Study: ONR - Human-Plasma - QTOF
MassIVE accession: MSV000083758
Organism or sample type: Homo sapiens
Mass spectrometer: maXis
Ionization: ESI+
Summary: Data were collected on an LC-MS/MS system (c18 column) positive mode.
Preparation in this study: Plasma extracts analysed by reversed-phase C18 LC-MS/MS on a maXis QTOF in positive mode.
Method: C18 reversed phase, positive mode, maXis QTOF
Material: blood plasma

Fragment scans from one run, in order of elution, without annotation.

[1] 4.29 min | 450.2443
450.2437 100
447.2366 4
339.3829 3
89.0580 3
447.7332 3
251.0831 2
133.0832 2
448.2406 2
196.0861 2
144.0744 2

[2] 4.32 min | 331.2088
331.2079 100
255.1127 23
329.1923 7
227.1161 7
283.1055 5
266.0818 4
256.1249 3
240.0860 3
198.0796 2
211.0947 2

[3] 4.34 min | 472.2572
472.2550 100
469.2439 4
290.2097 4
133.0854 4
308.2199 2
447.7326 2
251.0773 2
271.1278 1

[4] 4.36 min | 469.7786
468.2500 100

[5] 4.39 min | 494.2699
494.2706 100
492.3030 6
491.2627 3
332.2206 3
133.0852 2
177.1092 2
348.2148 2

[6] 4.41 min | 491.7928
489.1668 100
332.2180 99
191.0864 52
107.0838 51

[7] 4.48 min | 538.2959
538.2966 100
535.2866 3
133.0847 2
89.0572 2
535.7819 2
536.3017 1
177.1102 1

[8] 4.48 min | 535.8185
177.1115 100
89.0611 82

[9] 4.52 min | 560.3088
560.3091 100
557.8041 3
387.2122 2
144.0722 2
557.3043 2
234.0498 2
439.0880 1
177.1087 1
278.1079 1

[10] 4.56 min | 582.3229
582.3234 100
581.3505 3

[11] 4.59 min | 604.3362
604.3358 100
133.0849 4
601.3233 3
144.0746 3

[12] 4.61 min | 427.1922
427.1937 100
424.2685 10
425.2151 8
425.2687 7
234.1591 6

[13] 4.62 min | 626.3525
623.0325 100
626.3480 98
624.0364 25
541.0071 17
622.0306 5
456.9912 4
540.0110 4
476.9998 4
542.0161 4
291.9403 4
559.0244 4
623.3436 3
478.9789 3
477.9915 3
622.8097 3
623.8414 2
475.9900 2

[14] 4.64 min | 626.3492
623.0321 100
624.0350 27
626.3482 12
541.0051 7
622.0282 5
477.9921 3
478.9852 3
393.9679 3
133.0836 3
456.9859 3
542.0033 2
415.9774 2
540.0096 2
559.0236 2
331.9487 2
558.0187 2

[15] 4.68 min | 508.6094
346.2386 100
508.6075 63
364.2432 34
177.1097 29
293.1419 28

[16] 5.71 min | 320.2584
320.2595 100
302.2466 81
303.2516 24
274.2519 13
106.0632 7
191.1650 5
275.2603 5

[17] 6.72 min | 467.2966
467.2949 100
465.2816 14
465.3764 5

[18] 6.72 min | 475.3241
475.3225 100

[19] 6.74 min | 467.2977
467.2981 100
465.2787 22
135.0031 4

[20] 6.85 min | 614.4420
614.4430 100
209.1129 5
446.2571 5
135.0792 4
256.2644 4
144.1020 2
95.0466 1
173.0936 1

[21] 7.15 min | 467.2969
467.2968 100
465.2853 12
109.1027 5

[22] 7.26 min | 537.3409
537.3417 100
536.3189 10

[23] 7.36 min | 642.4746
642.4746 100
135.0811 4
446.2537 4
639.4245 3
284.2961 2
209.1159 2
140.0689 2
285.2992 1

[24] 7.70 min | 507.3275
507.3297 100
505.3517 13

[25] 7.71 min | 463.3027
463.3017 100
165.0881 20
345.2402 12
343.2238 11
215.0957 6
379.1563 5
344.2376 5

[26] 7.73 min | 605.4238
605.4253 100
343.2186 7
315.1896 4
603.4301 4

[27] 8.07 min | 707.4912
707.4929 100
346.2496 5

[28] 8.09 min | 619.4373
619.4387 100
540.0046 80
477.9889 35
558.0170 25
393.9710 21
475.9924 17
455.9883 12
413.9763 12
331.9536 10
351.9608 10
415.9718 8
541.0084 7
457.9839 7
321.2422 6
287.9450 5
289.9422 5
373.9612 5
333.9464 4
353.9534 4
125.9902 4
414.9594 3
345.2400 3
371.9689 3
391.9780 3
168.0022 3
416.9716 3
267.9431 3
290.9244 2
311.9522 2
395.9624 2
309.9503 2
208.9683 2
274.9329 2
290.0045 2
317.2055 2
477.0013 2

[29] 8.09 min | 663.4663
663.4664 100
345.2360 9
343.2168 8
425.2907 5

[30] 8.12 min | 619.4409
540.0059 100
619.4410 84
477.9908 46
558.0199 28
415.9737 21
455.9848 21
475.9951 20
393.9679 17
331.9537 11
413.9715 9
351.9566 8
289.9416 7
541.0123 7
290.9255 6
352.9435 6
333.9502 5
373.9601 5
321.2371 4
457.9830 4
204.9721 4
353.9589 4
559.0173 4
125.9907 3
540.0822 3
476.9919 3
478.9951 3
317.2035 3
602.0251 3
287.9438 3
191.9594 3
229.9180 3
336.9539 3
269.9355 3
291.9368 2
268.9810 2
268.9250 2

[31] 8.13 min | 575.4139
575.4109 100
573.3698 3
128.9502 2

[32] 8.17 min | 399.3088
399.3068 100
311.2960 11
80.9470 3
283.2632 3
343.2180 3

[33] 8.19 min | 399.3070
399.3081 100
343.2240 14
311.2960 7
80.9476 5
283.2617 4

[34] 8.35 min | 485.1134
375.1722 100
319.1089 53
263.0454 24
376.1747 20
485.1096 15
153.1270 13
431.2325 12
343.2251 10
135.1146 9
451.3011 8
281.2449 7
320.1087 6
245.2192 6
161.1325 5
80.9466 5

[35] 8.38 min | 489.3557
489.3572 100
375.1705 67
319.1075 62
263.0456 43
376.1740 25
487.3547 22
451.3010 14
371.2556 11
264.0466 9
431.2332 9
141.1253 8
135.1162 8
320.1114 6
321.1121 5

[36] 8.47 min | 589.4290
589.4305 100
587.5493 32
519.2656 4
587.3568 2

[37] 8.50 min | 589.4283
589.4285 100
587.5494 43
519.2639 4
557.3092 3
137.0564 3
307.2683 3

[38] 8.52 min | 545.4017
545.4029 100
543.3954 4

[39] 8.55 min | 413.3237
413.3231 100
345.2399 18
343.2217 4
344.2206 3

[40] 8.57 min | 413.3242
413.3227 100
345.2392 12
343.2209 6
344.2344 3
